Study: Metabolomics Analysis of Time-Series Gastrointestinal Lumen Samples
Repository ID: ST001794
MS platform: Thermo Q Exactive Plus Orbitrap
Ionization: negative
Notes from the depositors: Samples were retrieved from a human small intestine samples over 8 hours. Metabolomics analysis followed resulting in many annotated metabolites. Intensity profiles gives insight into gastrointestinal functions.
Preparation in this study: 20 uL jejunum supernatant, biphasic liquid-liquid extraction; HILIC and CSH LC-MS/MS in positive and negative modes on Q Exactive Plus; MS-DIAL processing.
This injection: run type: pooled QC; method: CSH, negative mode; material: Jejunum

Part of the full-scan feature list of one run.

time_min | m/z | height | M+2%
9.85 | 126.091 | 1.9e5 | -
9.85 | 316.977 | 1.6e5 | -
9.85 | 212.047 | 1.3e5 | -
9.86 | 220.995 | 2.3e5 | -
9.86 | 796.596 | 1.3e5 | -
9.88 | 819.638 | 4.0e5 | -
9.89 | 140.985 | 3.4e5 | -
9.89 | 233.923 | 1.7e5 | -
9.90 | 551.031 | 1.4e5 | -
9.91 | 212.926 | 2.2e5 | -
9.91 | 211.226 | 1.9e5 | -
9.91 | 212.021 | 9.7e5 | -
9.92 | 140.985 | 2.9e5 | -
9.93 | 135.034 | 2.6e5 | -
9.95 | 279.232 | 1.3e5 | -
9.96 | 212.126 | 5.5e5 | -
9.96 | 140.984 | 3.0e5 | -
9.97 | 141.022 | 1.9e5 | -
9.97 | 269.248 | 1.4e5 | -
9.98 | 141.047 | 2.6e5 | -
9.99 | 212.055 | 3.2e5 | -
9.99 | 139.006 | 4.7e5 | -
10.00 | 148.112 | 1.5e5 | -
10.01 | 256.956 | 1.4e5 | -
10.01 | 141.022 | 2.4e5 | -
10.01 | 224.022 | 2.1e5 | -
10.01 | 212.099 | 1.6e5 | -
10.02 | 483.326 | 2.0e5 | -
10.02 | 805.622 | 1.9e5 | -
10.02 | 217.038 | 1.9e5 | -
10.02 | 126.091 | 1.8e5 | -
10.02 | 619.460 | 1.7e5 | -
10.02 | 500.915 | 1.6e5 | -
10.03 | 620.462 | 1.3e5 | -
10.04 | 137.026 | 2.9e5 | -
10.04 | 418.912 | 2.6e5 | -
10.05 | 316.977 | 1.5e5 | -
10.06 | 213.023 | 1.2e5 | -
10.07 | 414.886 | 1.9e5 | -
10.07 | 394.287 | 1.7e5 | -
10.07 | 141.020 | 4.1e5 | -
10.07 | 213.135 | 1.4e5 | -
10.09 | 141.009 | 2.3e5 | -
10.10 | 212.055 | 3.1e5 | -
10.10 | 334.106 | 1.3e5 | -
10.10 | 137.026 | 2.1e5 | -
10.10 | 300.911 | 1.6e5 | -
10.10 | 478.932 | 1.4e5 | -
10.13 | 239.095 | 1.7e5 | -
10.14 | 234.920 | 2.3e5 | -
10.14 | 332.995 | 1.7e5 | -
10.14 | 352.928 | 1.3e5 | -
10.15 | 232.978 | 2.1e5 | -
10.15 | 370.868 | 1.3e5 | -
10.16 | 135.034 | 2.5e5 | -
10.16 | 420.322 | 1.6e5 | -
10.17 | 137.026 | 2.7e5 | -
10.17 | 508.348 | 1.5e5 | -
10.18 | 317.976 | 1.5e5 | -
10.20 | 286.911 | 1.8e5 | -
10.20 | 414.997 | 1.5e5 | -
10.21 | 141.009 | 2.3e5 | -
10.21 | 212.049 | 1.8e5 | -
10.21 | 819.638 | 3.3e5 | -
10.21 | 619.460 | 2.0e5 | -
10.21 | 933.723 | 1.9e5 | -
10.21 | 297.152 | 1.4e5 | -
10.22 | 577.413 | 1.7e5 | -
10.22 | 213.021 | 1.7e5 | -
10.23 | 470.267 | 1.6e5 | -
10.24 | 450.314 | 1.7e5 | -
10.24 | 186.112 | 1.5e5 | -
10.25 | 279.232 | 1.4e5 | -
10.26 | 116.971 | 3.7e5 | -
10.26 | 118.028 | 2.5e5 | -
10.26 | 398.985 | 2.0e5 | -
10.27 | 348.965 | 1.9e5 | -
10.27 | 143.990 | 1.6e5 | -
10.27 | 262.926 | 1.5e5 | -
10.27 | 159.101 | 1.4e5 | -
10.28 | 240.944 | 1.6e5 | -
10.29 | 135.034 | 2.1e5 | -
10.30 | 140.985 | 3.3e5 | -
10.31 | 208.934 | 1.9e5 | -
10.31 | 867.633 | 1.2e5 | -
10.33 | 115.919 | 2.0e5 | -
10.34 | 194.987 | 1.4e5 | -
10.34 | 137.026 | 2.7e5 | -
10.34 | 274.180 | 1.3e5 | -
10.36 | 141.022 | 2.6e5 | -
10.36 | 211.226 | 1.8e5 | -
10.36 | 129.974 | 1.4e5 | -
10.37 | 212.926 | 2.3e5 | -
10.37 | 522.999 | 1.7e5 | -
10.37 | 215.009 | 1.5e5 | -
10.37 | 382.011 | 1.4e5 | -
10.38 | 212.099 | 2.0e5 | -
10.39 | 212.020 | 1.1e6 | -
10.39 | 143.020 | 3.7e5 | -
10.41 | 316.977 | 1.8e5 | -
10.41 | 143.990 | 1.5e5 | -
10.41 | 188.970 | 1.5e5 | -
10.43 | 176.982 | 2.6e5 | -
10.43 | 141.009 | 2.4e5 | -
10.43 | 118.028 | 2.4e5 | -
10.43 | 210.930 | 1.4e5 | -
10.44 | 266.962 | 1.3e5 | -
10.45 | 269.088 | 2.0e5 | -
10.45 | 362.981 | 3.1e5 | -
10.45 | 483.327 | 2.1e5 | -
10.45 | 404.950 | 1.6e5 | -
10.45 | 486.899 | 1.6e5 | -
10.46 | 717.748 | 1.4e5 | -
10.48 | 141.021 | 2.5e5 | -
10.50 | 116.971 | 4.3e5 | -
10.50 | 211.226 | 2.9e5 | -
10.50 | 398.985 | 1.8e5 | -
10.50 | 212.103 | 1.4e5 | -
10.50 | 370.867 | 1.3e5 | -
10.51 | 212.927 | 3.1e5 | -
10.51 | 508.348 | 1.5e5 | -
10.51 | 494.920 | 1.5e5 | -
10.52 | 212.055 | 4.0e5 | -
10.52 | 141.009 | 2.3e5 | -
10.52 | 445.220 | 2.2e5 | -
10.52 | 533.405 | 1.7e5 | -
10.52 | 672.414 | 1.4e5 | -
10.52 | 434.980 | 1.4e5 | -
10.53 | 819.638 | 5.5e5 | -
10.53 | 892.680 | 3.1e5 | -
10.53 | 777.591 | 2.1e5 | -
10.53 | 420.322 | 1.8e5 | -
10.53 | 412.917 | 1.6e5 | -
10.53 | 1001.803 | 1.5e5 | -
10.54 | 139.005 | 4.4e5 | -
10.54 | 276.942 | 3.5e5 | -
10.54 | 284.267 | 2.7e5 | -
10.54 | 135.034 | 2.4e5 | -
10.54 | 705.552 | 2.2e5 | -
10.54 | 849.630 | 1.9e5 | -
10.54 | 391.258 | 1.4e5 | -
10.55 | 159.974 | 4.3e5 | -
10.55 | 619.460 | 3.7e5 | -
10.55 | 933.724 | 2.9e5 | -
10.55 | 394.287 | 2.7e5 | -
10.55 | 211.928 | 2.2e5 | -
10.55 | 128.003 | 2.0e5 | -
10.55 | 171.138 | 2.0e5 | -
10.55 | 370.243 | 1.7e5 | -
10.55 | 201.400 | 1.6e5 | -
10.55 | 795.594 | 1.5e5 | -
10.55 | 891.678 | 4.4e5 | -
10.55 | 820.640 | 3.3e5 | -
10.55 | 141.022 | 2.5e5 | -
10.55 | 248.996 | 2.2e5 | -
10.55 | 212.096 | 2.1e5 | -
10.55 | 439.282 | 2.1e5 | -
10.55 | 405.303 | 1.9e5 | -
10.55 | 832.659 | 1.7e5 | -
10.55 | 429.013 | 1.5e5 | -
10.55 | 508.984 | 1.4e5 | -
10.55 | 391.430 | 1.4e5 | -
10.56 | 507.373 | 5.3e5 | -
10.56 | 137.026 | 3.0e5 | -
10.56 | 262.020 | 2.6e5 | -
10.56 | 450.313 | 2.6e5 | -
10.56 | 465.324 | 2.2e5 | -
10.56 | 831.656 | 1.9e5 | -
10.56 | 717.748 | 1.8e5 | -
10.56 | 310.901 | 1.7e5 | -
10.56 | 297.152 | 1.6e5 | -
10.57 | 417.321 | 1.7e5 | -
10.57 | 455.249 | 1.6e5 | -
10.57 | 409.290 | 1.4e5 | -
10.57 | 368.246 | 3.7e5 | -
10.57 | 141.046 | 3.7e5 | -
10.57 | 394.262 | 1.8e5 | -
10.58 | 311.168 | 4.9e5 | -
10.58 | 348.965 | 2.4e5 | -
10.58 | 418.912 | 2.1e5 | -
10.58 | 482.332 | 2.1e5 | -
10.59 | 254.960 | 6.9e5 | -
10.59 | 577.413 | 2.8e5 | -
10.59 | 470.267 | 2.0e5 | -
10.59 | 508.374 | 1.8e5 | -
10.59 | 332.270 | 1.3e5 | -
10.60 | 274.180 | 1.2e5 | -
10.60 | 141.021 | 2.5e5 | -
10.60 | 212.926 | 2.1e5 | -
10.60 | 434.980 | 1.5e5 | -
10.61 | 157.086 | 1.8e5 | -
10.61 | 363.256 | 1.4e5 | -
10.62 | 379.268 | 2.5e5 | -
10.63 | 141.022 | 2.6e5 | -
10.63 | 141.009 | 2.3e5 | -
10.64 | 212.099 | 2.0e5 | -
10.65 | 422.996 | 1.7e5 | -
10.65 | 867.633 | 1.6e5 | -
10.65 | 382.914 | 1.4e5 | -
10.65 | 317.976 | 1.4e5 | -
10.65 | 278.938 | 1.5e5 | -
10.66 | 212.058 | 5.2e5 | -
10.66 | 212.022 | 3.7e5 | -
10.67 | 212.015 | 1.1e6 | -
10.68 | 141.009 | 2.3e5 | -
10.68 | 143.990 | 1.5e5 | -
10.68 | 429.013 | 1.3e5 | -
10.68 | 316.984 | 1.7e5 | -
10.68 | 478.932 | 1.3e5 | -
10.69 | 440.948 | 2.8e5 | -
10.70 | 140.984 | 3.6e5 | -
10.70 | 137.026 | 2.5e5 | -
10.72 | 280.978 | 2.2e5 | -
10.72 | 545.014 | 1.4e5 | -
10.73 | 414.998 | 1.5e5 | -
10.73 | 300.125 | 1.4e5 | -
10.75 | 470.031 | 1.4e5 | -
10.76 | 336.909 | 2.7e5 | -
10.76 | 300.009 | 2.2e5 | -
10.76 | 232.978 | 2.0e5 | -
10.76 | 322.947 | 1.5e5 | -
10.76 | 412.917 | 1.3e5 | -
10.77 | 212.096 | 3.0e5 | -
10.79 | 141.009 | 2.4e5 | -
10.80 | 141.046 | 3.5e5 | -
10.80 | 186.112 | 1.7e5 | -
10.80 | 156.942 | 1.4e5 | -
10.81 | 196.024 | 1.7e5 | -
10.82 | 137.026 | 2.5e5 | -
10.84 | 141.022 | 2.7e5 | -
10.84 | 192.957 | 2.1e5 | -
10.84 | 213.021 | 1.5e5 | -
10.84 | 334.106 | 1.3e5 | -
10.84 | 508.935 | 2.5e5 | -
10.84 | 439.283 | 2.2e5 | -
10.86 | 310.901 | 1.5e5 | -
10.86 | 154.995 | 1.7e5 | -
10.87 | 137.026 | 2.7e5 | -
10.87 | 116.927 | 1.7e5 | -
10.87 | 941.783 | 1.5e5 | -
10.88 | 291.043 | 3.6e5 | -
10.88 | 316.977 | 2.5e5 | -
10.88 | 156.980 | 2.2e5 | -
10.88 | 414.886 | 1.5e5 | -
10.88 | 409.290 | 1.4e5 | -
10.89 | 215.004 | 4.7e5 | -
10.89 | 370.243 | 2.1e5 | -
10.89 | 417.321 | 2.0e5 | -
10.89 | 129.091 | 1.7e5 | -
10.89 | 212.049 | 1.7e5 | -
10.90 | 157.086 | 2.3e5 | -
10.90 | 240.969 | 1.5e5 | -
10.91 | 212.058 | 6.6e5 | -
10.91 | 469.264 | 5.5e5 | -
10.91 | 420.322 | 4.2e5 | -
10.91 | 212.093 | 3.4e5 | -
10.91 | 445.353 | 2.7e5 | -
10.91 | 450.314 | 2.6e5 | -
10.91 | 337.235 | 2.5e5 | -
10.91 | 294.179 | 2.1e5 | -
10.91 | 332.270 | 1.9e5 | -
10.91 | 403.306 | 1.7e5 | -
10.91 | 282.251 | 1.7e5 | -
10.91 | 507.373 | 7.7e5 | -
10.91 | 891.677 | 6.8e5 | -
10.91 | 933.725 | 4.9e5 | -
10.91 | 820.641 | 4.9e5 | -
10.91 | 344.134 | 4.4e5 | -
10.91 | 256.235 | 4.4e5 | -
10.91 | 577.413 | 4.3e5 | -
10.91 | 465.325 | 3.9e5 | -
10.91 | 394.287 | 3.3e5 | -
10.91 | 141.009 | 3.1e5 | -
10.91 | 391.258 | 2.6e5 | -
10.91 | 383.174 | 2.4e5 | -
10.91 | 705.551 | 2.3e5 | -
10.91 | 363.256 | 2.3e5 | -
10.91 | 374.013 | 1.9e5 | -
10.91 | 233.923 | 1.9e5 | -
10.91 | 356.280 | 1.9e5 | -
10.91 | 391.141 | 1.6e5 | -
10.92 | 137.026 | 3.0e5 | -
10.92 | 173.956 | 2.8e5 | -
10.92 | 359.152 | 2.8e5 | -
10.92 | 394.262 | 2.6e5 | -
10.92 | 212.926 | 2.5e5 | -
10.92 | 211.227 | 2.5e5 | -
10.92 | 198.058 | 2.3e5 | -
10.92 | 186.112 | 2.3e5 | -
10.92 | 297.152 | 2.1e5 | -
10.93 | 230.048 | 5.0e5 | -
10.93 | 171.138 | 2.9e5 | -
10.93 | 426.932 | 2.8e5 | -
10.93 | 352.212 | 1.8e5 | -
10.93 | 341.126 | 1.7e5 | -
10.93 | 274.180 | 1.7e5 | -
10.93 | 391.429 | 1.4e5 | -
10.93 | 214.064 | 1.4e5 | -
10.94 | 492.361 | 5.3e5 | -
10.94 | 121.028 | 2.5e5 | -
10.94 | 578.415 | 2.1e5 | -
10.94 | 126.091 | 2.0e5 | -
10.94 | 409.244 | 2.0e5 | -
10.94 | 449.311 | 8.7e5 | -
10.94 | 819.638 | 6.9e5 | -
10.94 | 434.337 | 6.8e5 | -
10.94 | 777.591 | 4.2e5 | -
10.94 | 284.267 | 4.2e5 | -
10.94 | 256.082 | 3.3e5 | -
10.94 | 226.090 | 3.1e5 | -
10.94 | 935.728 | 1.9e5 | -
10.94 | 272.095 | 1.7e5 | -
10.94 | 300.126 | 1.7e5 | -
10.94 | 269.248 | 1.5e5 | -
10.95 | 155.000 | 1.0e6 | -
10.95 | 284.990 | 5.8e5 | -
10.95 | 892.679 | 5.2e5 | -
10.95 | 619.460 | 4.0e5 | -
10.95 | 759.795 | 1.9e5 | -
10.95 | 672.414 | 1.8e5 | -
10.95 | 173.117 | 1.8e5 | -
10.95 | 1002.806 | 1.7e5 | -
10.95 | 372.274 | 1.6e5 | -
10.96 | 379.267 | 4.2e5 | -
10.96 | 405.303 | 2.5e5 | -
10.97 | 214.079 | 9.1e5 | -
10.97 | 365.266 | 2.3e5 | -
10.97 | 240.105 | 1.9e5 | -
10.97 | 706.555 | 1.5e5 | -
10.97 | 139.005 | 5.3e5 | -
10.97 | 141.046 | 3.7e5 | -
10.98 | 831.656 | 2.4e5 | -
10.99 | 173.956 | 2.7e5 | -
10.99 | 410.987 | 1.5e5 | -
10.99 | 873.703 | 1.6e5 | -
11.00 | 140.984 | 2.9e5 | -
11.00 | 418.966 | 2.8e5 | -
11.00 | 429.013 | 1.6e5 | -
11.00 | 530.998 | 1.4e5 | -
11.00 | 320.970 | 1.3e5 | -
11.03 | 300.009 | 2.1e5 | -
11.03 | 154.995 | 1.4e5 | -
11.03 | 271.940 | 1.6e5 | -
11.03 | 509.020 | 1.3e5 | -
11.04 | 522.951 | 2.0e5 | -
11.05 | 141.048 | 2.9e5 | -
11.05 | 212.096 | 2.2e5 | -
11.05 | 140.985 | 3.6e5 | -
11.05 | 115.919 | 2.0e5 | -
11.05 | 1001.804 | 2.0e5 | -
11.05 | 211.227 | 2.0e5 | -
11.05 | 212.926 | 1.9e5 | -
11.05 | 396.970 | 1.6e5 | -
11.06 | 143.020 | 4.1e5 | -
11.06 | 163.111 | 2.4e5 | -
11.06 | 231.978 | 1.8e5 | -
11.06 | 414.998 | 1.6e5 | -
11.07 | 176.982 | 2.9e5 | -
11.07 | 832.659 | 1.7e5 | -
11.07 | 173.117 | 1.4e5 | -
11.08 | 445.353 | 2.2e5 | -
11.09 | 368.246 | 4.6e5 | -
11.09 | 141.009 | 3.1e5 | -
11.09 | 316.977 | 2.1e5 | -
11.09 | 214.064 | 1.7e5 | -
11.09 | 382.914 | 1.7e5 | -
11.09 | 672.414 | 1.4e5 | -
11.09 | 777.591 | 2.1e5 | -
11.10 | 212.055 | 4.2e5 | -
11.10 | 304.208 | 1.6e5 | -
11.11 | 116.971 | 4.4e5 | -
11.11 | 336.909 | 1.9e5 | -
11.11 | 212.100 | 1.8e5 | -
11.11 | 212.125 | 1.7e5 | -
11.12 | 934.727 | 2.8e5 | -
11.12 | 292.010 | 2.0e5 | -
11.12 | 877.662 | 1.7e5 | -
11.12 | 404.950 | 1.5e5 | -
11.12 | 290.175 | 1.4e5 | -
11.12 | 262.927 | 1.3e5 | -
11.12 | 141.048 | 2.8e5 | -
11.12 | 332.995 | 1.9e5 | -
11.13 | 344.929 | 2.8e5 | -
11.13 | 439.283 | 2.5e5 | -
11.15 | 212.015 | 1.1e6 | -
11.15 | 141.022 | 2.9e5 | -
11.15 | 118.968 | 2.1e5 | -
11.15 | 482.985 | 2.0e5 | -
11.15 | 274.181 | 1.5e5 | -
11.15 | 619.019 | 1.5e5 | -
11.15 | 533.405 | 1.4e5 | -
11.17 | 347.010 | 2.6e5 | -
11.17 | 382.011 | 1.4e5 | -
11.19 | 140.984 | 4.1e5 | -
11.19 | 316.984 | 1.9e5 | -
11.20 | 218.005 | 5.7e5 | -
11.20 | 362.981 | 4.0e5 | -
11.20 | 304.211 | 1.5e5 | -
11.21 | 212.014 | 6.9e5 | -
11.21 | 445.220 | 1.7e5 | -
